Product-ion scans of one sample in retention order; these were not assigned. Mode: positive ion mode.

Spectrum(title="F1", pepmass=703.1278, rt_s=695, ms2=[
    (159.040, 30),
    (227.060, 89),
    (289.237, 21),
    (295.073, 23),
    (345.327, 19),
    (346.332, 15),
    (348.252, 15),
    (360.354, 10),
    (361.312, 10),
    (363.102, 32),
    (401.418, 14),
    (431.119, 100),
    (433.123, 10),
    (496.085, 14),
    (499.144, 15),
    (567.155, 11),
    (699.899, 10),
    (700.875, 13)
])

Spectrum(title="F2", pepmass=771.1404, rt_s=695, ms2=[
    (159.040, 15),
    (201.057, 10),
    (227.060, 100),
    (228.064, 13),
    (253.000, 9),
    (295.086, 9),
    (332.335, 9),
    (363.103, 24),
    (400.461, 9),
    (431.120, 53),
    (494.802, 10),
    (499.146, 25),
    (567.156, 28),
    (610.719, 9),
    (635.182, 14),
    (635.802, 9),
    (703.201, 12),
    (768.899, 11)
])

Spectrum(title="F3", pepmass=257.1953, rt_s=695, ms2=[
    (84.082, 65),
    (159.170, 76),
    (174.196, 57),
    (186.217, 68),
    (190.130, 79),
    (195.202, 100),
    (228.287, 57),
    (241.964, 65),
    (255.301, 70)
])

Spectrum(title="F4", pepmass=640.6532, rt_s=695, ms2=[
    (91.022, 52),
    (108.132, 77),
    (135.072, 54),
    (244.051, 51),
    (261.261, 52),
    (266.097, 66),
    (295.085, 51),
    (337.090, 77),
    (443.517, 57),
    (457.082, 47),
    (459.447, 53),
    (505.420, 47),
    (553.581, 48),
    (569.600, 49),
    (569.711, 49),
    (570.591, 100),
    (638.903, 61),
    (638.988, 70)
])

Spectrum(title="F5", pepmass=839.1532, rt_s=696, ms2=[
    (159.041, 15),
    (191.166, 10),
    (209.118, 12),
    (227.059, 100),
    (228.059, 12),
    (266.086, 14),
    (295.075, 21),
    (363.101, 29),
    (431.122, 77),
    (499.136, 15),
    (538.188, 11),
    (567.161, 64),
    (635.180, 33),
    (703.204, 34),
    (771.869, 15),
    (772.877, 12),
    (835.908, 12),
    (836.999, 12)
])

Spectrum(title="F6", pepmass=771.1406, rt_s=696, ms2=[
    (108.134, 13),
    (159.042, 18),
    (227.059, 100),
    (228.062, 12),
    (241.188, 13),
    (266.093, 23),
    (295.083, 24),
    (303.272, 12),
    (363.102, 80),
    (431.118, 28),
    (441.504, 12),
    (499.145, 35),
    (567.161, 25),
    (633.186, 12),
    (635.184, 62),
    (701.735, 16),
    (703.205, 14),
    (724.433, 14)
])

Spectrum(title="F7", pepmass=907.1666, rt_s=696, ms2=[
    (159.040, 11),
    (227.060, 100),
    (228.065, 22),
    (295.081, 12),
    (363.101, 50),
    (431.127, 19),
    (478.847, 9),
    (494.804, 28),
    (599.148, 9),
    (635.182, 14),
    (703.202, 40),
    (704.261, 10),
    (771.223, 19),
    (789.898, 9),
    (826.374, 9),
    (903.994, 11),
    (904.084, 15),
    (905.015, 21)
])

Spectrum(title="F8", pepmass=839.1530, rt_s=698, ms2=[
    (159.039, 17),
    (227.060, 100),
    (231.133, 6),
    (279.224, 11),
    (363.104, 13),
    (415.132, 8),
    (431.117, 18),
    (478.539, 6),
    (499.136, 21),
    (525.083, 7),
    (567.164, 35),
    (603.625, 7),
    (635.177, 14),
    (703.197, 20),
    (705.193, 7),
    (771.220, 8),
    (772.858, 6),
    (819.496, 6)
])

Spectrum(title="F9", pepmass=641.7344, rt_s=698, ms2=[
    (122.150, 6),
    (165.088, 7),
    (179.197, 7),
    (183.191, 6),
    (201.053, 6),
    (227.060, 14),
    (287.302, 6),
    (347.335, 7),
    (402.145, 6),
    (441.413, 6),
    (557.532, 10),
    (605.696, 8),
    (611.126, 7),
    (626.927, 7),
    (638.517, 7),
    (639.520, 10),
    (639.715, 100),
    (640.202, 6)
])

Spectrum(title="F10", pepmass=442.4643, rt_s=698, ms2=[
    (122.154, 76),
    (184.990, 48),
    (209.130, 53),
    (213.214, 54),
    (228.062, 53),
    (233.098, 68),
    (265.056, 58),
    (273.182, 44),
    (275.189, 54),
    (275.241, 100),
    (319.391, 48),
    (326.247, 48),
    (353.400, 56),
    (357.332, 46),
    (372.348, 48),
    (375.361, 64),
    (439.714, 81),
    (440.733, 39)
])

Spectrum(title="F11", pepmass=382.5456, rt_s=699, ms2=[
    (115.133, 78),
    (159.037, 100),
    (177.077, 78),
    (250.050, 98),
    (380.387, 98)
])

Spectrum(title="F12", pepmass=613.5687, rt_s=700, ms2=[
    (108.132, 100),
    (189.182, 36),
    (223.171, 37),
    (227.062, 33),
    (243.046, 29),
    (243.289, 38),
    (282.200, 32),
    (300.209, 31),
    (303.176, 34),
    (343.184, 38),
    (343.380, 31),
    (357.249, 53),
    (403.171, 36),
    (517.598, 28),
    (567.149, 30),
    (610.977, 31),
    (611.480, 59),
    (611.614, 43)
])

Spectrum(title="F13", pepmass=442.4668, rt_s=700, ms2=[
    (134.158, 28),
    (188.193, 47),
    (191.180, 32),
    (201.069, 32),
    (227.061, 62),
    (245.000, 46),
    (250.299, 33),
    (275.243, 38),
    (287.288, 37),
    (371.404, 31),
    (399.069, 34),
    (399.433, 43),
    (439.457, 34),
    (439.720, 100),
    (439.975, 36),
    (440.668, 43),
    (440.700, 28),
    (442.473, 42)
])

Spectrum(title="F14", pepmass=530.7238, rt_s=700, ms2=[
    (122.978, 31),
    (142.184, 28),
    (159.040, 27),
    (173.155, 27),
    (227.062, 100),
    (266.090, 33),
    (336.970, 35),
    (337.197, 28),
    (347.304, 30),
    (359.373, 27),
    (431.118, 27),
    (457.453, 32),
    (463.488, 28),
    (465.440, 31),
    (467.039, 27),
    (527.566, 27),
    (528.544, 38),
    (528.808, 48)
])

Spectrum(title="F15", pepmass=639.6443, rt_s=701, ms2=[
    (136.179, 68),
    (159.040, 57),
    (163.081, 35),
    (228.059, 35),
    (243.236, 38),
    (266.089, 76),
    (302.219, 31),
    (364.103, 35),
    (397.107, 30),
    (431.122, 35),
    (463.497, 45),
    (507.190, 38),
    (558.538, 40),
    (569.579, 60),
    (570.590, 100),
    (636.739, 31),
    (637.695, 69),
    (637.856, 39)
])

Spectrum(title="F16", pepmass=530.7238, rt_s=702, ms2=[
    (133.148, 13),
    (155.108, 14),
    (159.041, 22),
    (166.168, 17),
    (219.125, 15),
    (227.062, 100),
    (257.083, 13),
    (325.210, 23),
    (327.314, 16),
    (341.354, 13),
    (371.342, 16),
    (391.322, 14),
    (431.404, 13),
    (431.470, 13),
    (459.474, 13),
    (464.012, 16),
    (527.489, 18),
    (527.815, 14)
])

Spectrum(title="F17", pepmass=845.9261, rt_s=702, ms2=[
    (135.116, 29),
    (159.039, 42),
    (205.182, 25),
    (227.061, 49),
    (235.205, 43),
    (279.221, 100),
    (280.227, 39),
    (297.237, 80),
    (437.177, 26),
    (561.613, 52),
    (673.784, 55),
    (733.838, 54),
    (785.963, 91),
    (786.971, 67),
    (842.103, 31),
    (843.048, 34),
    (843.896, 47),
    (844.053, 98)
])

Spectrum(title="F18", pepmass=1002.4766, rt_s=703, ms2=[
    (159.039, 6),
    (227.060, 22),
    (231.199, 5),
    (266.087, 5),
    (295.078, 6),
    (321.011, 9),
    (344.387, 6),
    (363.103, 15),
    (364.101, 6),
    (371.361, 6),
    (431.116, 11),
    (494.802, 100),
    (495.810, 41),
    (496.802, 11),
    (507.378, 7),
    (509.780, 9),
    (703.196, 5),
    (938.381, 6)
])

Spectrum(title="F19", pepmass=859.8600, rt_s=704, ms2=[
    (158.904, 29),
    (217.024, 29),
    (227.062, 100),
    (266.093, 29),
    (270.121, 28),
    (321.012, 34),
    (349.407, 27),
    (387.042, 27),
    (406.953, 32),
    (441.514, 34),
    (447.497, 32),
    (457.088, 37),
    (621.725, 27),
    (661.145, 27),
    (665.266, 28),
    (693.193, 32),
    (777.186, 29),
    (856.059, 30)
])

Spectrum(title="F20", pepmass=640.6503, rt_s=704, ms2=[
    (136.176, 38),
    (145.001, 46),
    (159.042, 39),
    (227.061, 100),
    (231.214, 42),
    (261.255, 45),
    (305.151, 39),
    (309.355, 41),
    (327.290, 38),
    (447.476, 39),
    (451.383, 38),
    (493.532, 39),
    (534.608, 42),
    (569.591, 66),
    (600.173, 39),
    (638.703, 40),
    (638.794, 44),
    (638.916, 53)
])

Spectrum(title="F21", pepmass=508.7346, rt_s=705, ms2=[
    (111.094, 47),
    (155.148, 51),
    (226.226, 47),
    (227.060, 47),
    (236.076, 49),
    (288.287, 47),
    (333.320, 49),
    (383.405, 52),
    (399.463, 48),
    (425.394, 66),
    (438.450, 48),
    (441.505, 100),
    (442.516, 51),
    (477.524, 55),
    (505.580, 49),
    (505.775, 51),
    (506.599, 65),
    (506.815, 89)
])

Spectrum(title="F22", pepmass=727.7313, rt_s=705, ms2=[
    (135.160, 59),
    (189.144, 53),
    (244.053, 76),
    (337.098, 50),
    (369.205, 75),
    (389.038, 84),
    (390.039, 55),
    (423.155, 56),
    (471.532, 53),
    (538.517, 51),
    (641.659, 65),
    (657.686, 65),
    (660.674, 51),
    (685.763, 100),
    (724.777, 51),
    (725.718, 52),
    (725.782, 64),
    (725.968, 53)
])

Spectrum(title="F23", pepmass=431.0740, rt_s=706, ms2=[
    (159.039, 10),
    (194.986, 6),
    (198.069, 7),
    (205.222, 7),
    (227.061, 100),
    (228.066, 13),
    (229.068, 7),
    (259.235, 8),
    (295.081, 19),
    (302.289, 6),
    (339.339, 6),
    (349.351, 6),
    (363.102, 9),
    (363.335, 6),
    (391.460, 6),
    (397.425, 6),
    (415.455, 10),
    (429.525, 25)
])

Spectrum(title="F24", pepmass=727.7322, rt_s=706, ms2=[
    (159.043, 40),
    (164.183, 52),
    (204.007, 53),
    (225.186, 46),
    (227.058, 44),
    (245.239, 42),
    (266.087, 57),
    (266.938, 46),
    (345.397, 44),
    (352.356, 41),
    (457.055, 46),
    (468.533, 50),
    (527.576, 40),
    (657.691, 46),
    (659.636, 44),
    (685.765, 100),
    (686.771, 55),
    (725.772, 49)
])

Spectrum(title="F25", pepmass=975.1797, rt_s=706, ms2=[
    (159.038, 20),
    (227.059, 100),
    (266.086, 12),
    (285.143, 11),
    (363.098, 39),
    (431.117, 25),
    (452.724, 15),
    (499.139, 23),
    (522.858, 11),
    (551.523, 11),
    (563.242, 13),
    (567.160, 13),
    (703.203, 20),
    (705.205, 15),
    (810.262, 13),
    (839.235, 26),
    (907.238, 14),
    (975.165, 16)
])

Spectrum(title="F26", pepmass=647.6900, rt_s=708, ms2=[
    (159.090, 24),
    (227.059, 42),
    (235.242, 23),
    (244.060, 29),
    (291.256, 45),
    (415.441, 24),
    (423.407, 35),
    (431.125, 36),
    (458.059, 22),
    (489.120, 22),
    (501.399, 22),
    (535.581, 100),
    (559.564, 26),
    (611.170, 23),
    (612.208, 31),
    (644.675, 35),
    (645.694, 43),
    (645.789, 35)
])

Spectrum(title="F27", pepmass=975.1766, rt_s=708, ms2=[
    (159.042, 15),
    (227.059, 100),
    (266.091, 24),
    (295.080, 15),
    (333.266, 12),
    (363.100, 52),
    (431.124, 30),
    (491.121, 12),
    (567.171, 13),
    (635.200, 26),
    (703.198, 30),
    (703.857, 13),
    (705.796, 12),
    (732.784, 15),
    (771.213, 20),
    (839.241, 32),
    (907.257, 15),
    (975.168, 15)
])

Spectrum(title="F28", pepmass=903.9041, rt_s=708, ms2=[
    (74.929, 8),
    (159.046, 8),
    (227.061, 100),
    (244.059, 9),
    (277.201, 8),
    (355.069, 8),
    (363.099, 11),
    (431.116, 25),
    (499.143, 17),
    (520.512, 8),
    (523.857, 8),
    (567.158, 12),
    (635.183, 26),
    (699.302, 9),
    (703.202, 25),
    (771.219, 17),
    (901.986, 9),
    (902.108, 10)
])

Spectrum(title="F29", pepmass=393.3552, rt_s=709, ms2=[
    (121.016, 56),
    (134.124, 48),
    (144.113, 47),
    (159.002, 96),
    (165.087, 49),
    (189.126, 75),
    (209.193, 67),
    (216.969, 48),
    (227.010, 41),
    (257.022, 49),
    (266.027, 53),
    (309.187, 57),
    (311.088, 51),
    (334.146, 49),
    (345.344, 57),
    (387.808, 51),
    (391.182, 60),
    (391.287, 100)
])

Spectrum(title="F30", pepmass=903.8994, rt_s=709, ms2=[
    (159.000, 31),
    (227.006, 100),
    (228.011, 13),
    (266.023, 15),
    (363.012, 30),
    (399.312, 10),
    (431.013, 13),
    (494.675, 16),
    (499.015, 24),
    (563.146, 10),
    (567.038, 20),
    (635.033, 28),
    (636.032, 14),
    (703.038, 21),
    (771.042, 19),
    (772.044, 12),
    (839.055, 14),
    (901.792, 11)
])

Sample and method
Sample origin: Cyanobacteria
MS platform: maXis
Preparation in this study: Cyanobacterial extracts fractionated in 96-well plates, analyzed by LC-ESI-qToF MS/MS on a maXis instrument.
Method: LC-ESI-qToF MS/MS, maXis
Project: Cyanobacteria
Accession: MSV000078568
